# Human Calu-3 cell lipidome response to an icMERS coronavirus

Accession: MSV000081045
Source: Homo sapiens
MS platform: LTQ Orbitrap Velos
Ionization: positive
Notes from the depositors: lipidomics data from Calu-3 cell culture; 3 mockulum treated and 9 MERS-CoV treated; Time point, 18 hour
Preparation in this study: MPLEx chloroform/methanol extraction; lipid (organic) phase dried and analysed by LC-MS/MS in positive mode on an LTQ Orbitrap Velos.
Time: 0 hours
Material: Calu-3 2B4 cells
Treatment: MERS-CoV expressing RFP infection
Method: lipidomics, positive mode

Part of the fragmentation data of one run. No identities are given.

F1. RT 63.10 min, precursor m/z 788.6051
- 184.034 | 1000
- 603.650 | 106
- 647.723 | 383
- 770.795 | 34

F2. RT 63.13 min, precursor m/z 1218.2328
- 381.236 | 135
- 452.410 | 250
- 594.377 | 146
- 613.530 | 199
- 625.212 | 183
- 625.814 | 127
- 639.527 | 118
- 755.521 | 143
- 773.006 | 151
- 780.775 | 136
- 792.582 | 130
- 799.772 | 125
- 840.936 | 122
- 862.597 | 114
- 863.693 | 110
- 916.884 | 140
- 992.177 | 212
- 1015.836 | 110
- 1018.633 | 119
- 1057.197 | 231
- 1057.958 | 575
- 1063.252 | 111
- 1131.520 | 202
- 1133.909 | 118
- 1136.680 | 112
- 1140.832 | 244
- 1145.080 | 144
- 1157.030 | 130
- 1158.432 | 143
- 1159.283 | 370
- 1161.005 | 114
- 1174.933 | 163
- 1188.904 | 364
- 1191.935 | 238
- 1201.146 | 1000
- 1202.046 | 715

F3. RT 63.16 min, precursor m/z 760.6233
- 184.026 | 229
- 340.356 | 33
- 364.341 | 72
- 365.332 | 83
- 366.323 | 40
- 392.376 | 67
- 393.375 | 89
- 394.369 | 43
- 396.419 | 33
- 420.395 | 104
- 421.402 | 178
- 422.395 | 95
- 619.694 | 1000
- 742.725 | 79

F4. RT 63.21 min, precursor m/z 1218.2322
- 425.323 | 206
- 589.397 | 98
- 613.280 | 149
- 624.321 | 116
- 726.061 | 124
- 733.739 | 288
- 770.000 | 164
- 782.358 | 219
- 783.599 | 121
- 804.965 | 217
- 838.622 | 98
- 865.801 | 201
- 881.024 | 114
- 893.861 | 98
- 905.444 | 130
- 913.773 | 164
- 934.592 | 149
- 970.051 | 95
- 1029.737 | 148
- 1056.090 | 134
- 1057.048 | 199
- 1074.241 | 107
- 1104.147 | 214
- 1106.199 | 95
- 1130.203 | 380
- 1133.566 | 133
- 1144.345 | 397
- 1157.904 | 243
- 1158.844 | 124
- 1160.845 | 359
- 1173.878 | 101
- 1181.913 | 135
- 1187.587 | 296
- 1199.939 | 1000
- 1200.818 | 365
- 1201.880 | 134

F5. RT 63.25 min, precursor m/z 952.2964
- 237.030 | 185
- 607.238 | 35
- 681.248 | 67
- 902.682 | 198
- 903.323 | 1000

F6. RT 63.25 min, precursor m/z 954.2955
- 163.060 | 44
- 223.064 | 32
- 237.079 | 1000
- 238.080 | 246
- 239.076 | 185
- 311.098 | 53

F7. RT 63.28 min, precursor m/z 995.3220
- 498.730 | 1000
- 833.083 | 44
- 905.732 | 52
- 907.155 | 185
- 910.796 | 46
- 977.080 | 53
- 978.172 | 91
- 987.413 | 35

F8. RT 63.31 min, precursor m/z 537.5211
- 98.975 | 122
- 113.028 | 116
- 123.002 | 71
- 125.020 | 31
- 127.088 | 160
- 137.003 | 60
- 141.018 | 181
- 151.050 | 37
- 155.079 | 261
- 165.048 | 35
- 169.073 | 183
- 183.102 | 68
- 225.138 | 384
- 239.158 | 199
- 257.283 | 71
- 263.205 | 338
- 281.194 | 1000
- 297.225 | 366
- 299.342 | 35
- 504.220 | 48
- 519.529 | 73
- 520.203 | 126

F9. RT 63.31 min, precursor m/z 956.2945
- 163.060 | 52
- 237.079 | 1000
- 238.079 | 425
- 239.075 | 487
- 240.077 | 88
- 311.097 | 36
- 313.095 | 40

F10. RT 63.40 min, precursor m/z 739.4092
- 339.944 | 193
- 347.340 | 302
- 365.327 | 1000
- 592.589 | 64
- 614.678 | 56
- 615.747 | 37
- 618.613 | 81
- 619.645 | 283
- 640.694 | 102
- 641.610 | 153
- 679.529 | 35
- 710.823 | 61
- 720.972 | 70
- 722.166 | 414
- 724.786 | 49

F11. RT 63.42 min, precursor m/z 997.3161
- 222.982 | 78
- 251.052 | 144
- 267.042 | 258
- 267.980 | 114
- 281.148 | 225
- 282.160 | 118
- 285.058 | 78
- 325.093 | 94
- 326.047 | 54
- 340.991 | 481
- 342.008 | 302
- 342.658 | 58
- 355.055 | 1000
- 356.074 | 350
- 371.143 | 1000
- 372.151 | 509
- 394.181 | 88
- 429.205 | 511
- 430.130 | 234
- 445.125 | 687
- 446.171 | 450
- 497.664 | 83
- 503.304 | 147
- 504.169 | 151
- 519.241 | 208
- 520.238 | 237
- 639.690 | 82
- 811.702 | 95
- 816.195 | 63
- 907.072 | 59
- 909.343 | 65
- 935.009 | 83
- 936.906 | 113
- 937.928 | 307
- 978.926 | 225
- 980.030 | 204

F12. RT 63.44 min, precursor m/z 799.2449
- 183.978 | 484
- 184.919 | 32
- 591.591 | 50
- 593.776 | 41
- 614.748 | 41
- 615.686 | 59
- 617.757 | 31
- 618.789 | 40
- 657.698 | 134
- 658.743 | 102
- 675.730 | 43
- 738.500 | 129
- 739.686 | 1000
- 740.671 | 270
- 741.633 | 31
- 755.670 | 153
- 756.753 | 68
- 763.789 | 43
- 780.775 | 76
- 781.716 | 180
